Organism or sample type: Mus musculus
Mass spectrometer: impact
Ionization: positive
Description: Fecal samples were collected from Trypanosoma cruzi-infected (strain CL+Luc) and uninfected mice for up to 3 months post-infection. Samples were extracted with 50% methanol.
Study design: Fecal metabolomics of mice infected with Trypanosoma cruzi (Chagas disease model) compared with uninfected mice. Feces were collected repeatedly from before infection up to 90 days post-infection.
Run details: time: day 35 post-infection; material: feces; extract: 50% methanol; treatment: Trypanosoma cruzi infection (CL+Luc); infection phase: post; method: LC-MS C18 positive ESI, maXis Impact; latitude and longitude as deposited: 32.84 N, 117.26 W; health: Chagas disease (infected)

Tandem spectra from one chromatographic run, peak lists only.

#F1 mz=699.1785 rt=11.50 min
ProductMz	rel. int.
117.096	41
313.204	32
380.250	67
389.255	46
409.270	87
438.292	97
438.794	56
447.294	62
467.313	100
467.815	60
496.335	90
496.834	47
525.355	56
554.377	42
563.378	30
583.396	33
679.469	34
696.723	31

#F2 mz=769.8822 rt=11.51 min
ProductMz	rel. int.
226.957	34
380.245	25
409.266	27
447.297	28
475.309	40
504.330	27
505.336	27
533.357	27
547.363	25
562.366	26
679.457	42
706.159	76
706.493	78
706.830	26
720.829	66
721.166	100
721.496	49
737.508	36

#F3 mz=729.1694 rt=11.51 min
ProductMz	rel. int.
706.155	90
706.488	100
706.823	74
707.156	36
707.492	15
707.834	4
711.223	5
711.477	4
725.489	3
726.161	4
726.496	3

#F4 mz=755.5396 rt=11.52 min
ProductMz	rel. int.
117.095	15
409.265	15
511.334	26
540.367	16
706.144	43
706.488	100
706.824	87
707.154	43
710.981	18
711.223	17
735.502	27
735.840	59
736.184	20
736.511	15
737.503	22
753.514	15
753.778	20
754.024	16

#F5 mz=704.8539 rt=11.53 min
ProductMz	rel. int.
117.096	47
380.249	62
389.256	76
409.271	78
409.772	40
438.291	100
438.792	50
447.298	74
467.314	74
467.814	51
496.335	86
496.833	49
505.340	61
525.355	75
554.373	63
563.382	56
621.421	50
679.465	84

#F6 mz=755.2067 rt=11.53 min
ProductMz	rel. int.
132.104	16
424.282	19
453.808	17
482.317	22
505.341	18
511.846	14
540.354	18
563.369	15
706.151	77
706.486	100
706.822	78
707.158	40
707.490	20
735.503	30
735.832	20
736.174	20
752.523	14
753.511	18

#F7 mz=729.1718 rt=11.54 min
ProductMz	rel. int.
706.154	83
706.489	100
706.824	71
707.158	34
707.492	14
707.822	5
711.219	4
711.470	4
726.155	3

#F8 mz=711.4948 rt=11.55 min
ProductMz	rel. int.
373.244	6
380.248	7
409.273	8
438.298	8
460.307	7
489.828	7
496.334	10
525.351	6
706.826	6
707.157	7
707.494	44
707.828	100
708.160	55
708.497	16
709.428	6
709.492	9
709.743	15
709.992	20

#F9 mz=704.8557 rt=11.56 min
ProductMz	rel. int.
117.095	35
175.137	44
380.250	47
389.254	53
409.270	95
438.291	100
438.795	36
447.294	90
467.311	98
467.811	49
496.334	82
505.337	56
525.357	65
525.856	41
563.377	44
621.420	83
679.460	78
680.473	35

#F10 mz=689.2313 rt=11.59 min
ProductMz	rel. int.
99.085	9
108.090	10
115.078	8
117.096	12
157.128	7
175.139	9
313.201	8
331.211	7
389.258	6
446.285	6
447.295	13
461.289	7
685.957	12
686.207	13
686.805	100
686.970	8
687.139	98
687.474	47

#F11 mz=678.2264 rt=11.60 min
ProductMz	rel. int.
417.765	22
446.291	21
467.316	20
613.423	35
641.926	24
663.692	40
663.940	21
674.448	31
674.694	100
674.950	88
675.197	37
675.452	29
675.707	28
676.496	25

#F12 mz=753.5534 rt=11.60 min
ProductMz	rel. int.
117.095	22
409.266	25
419.259	22
438.284	25
447.299	23
453.296	31
482.320	42
540.354	22
540.859	24
706.151	86
706.486	100
706.820	86
707.158	38
737.504	26
750.178	21
750.508	33
750.854	21
750.994	29
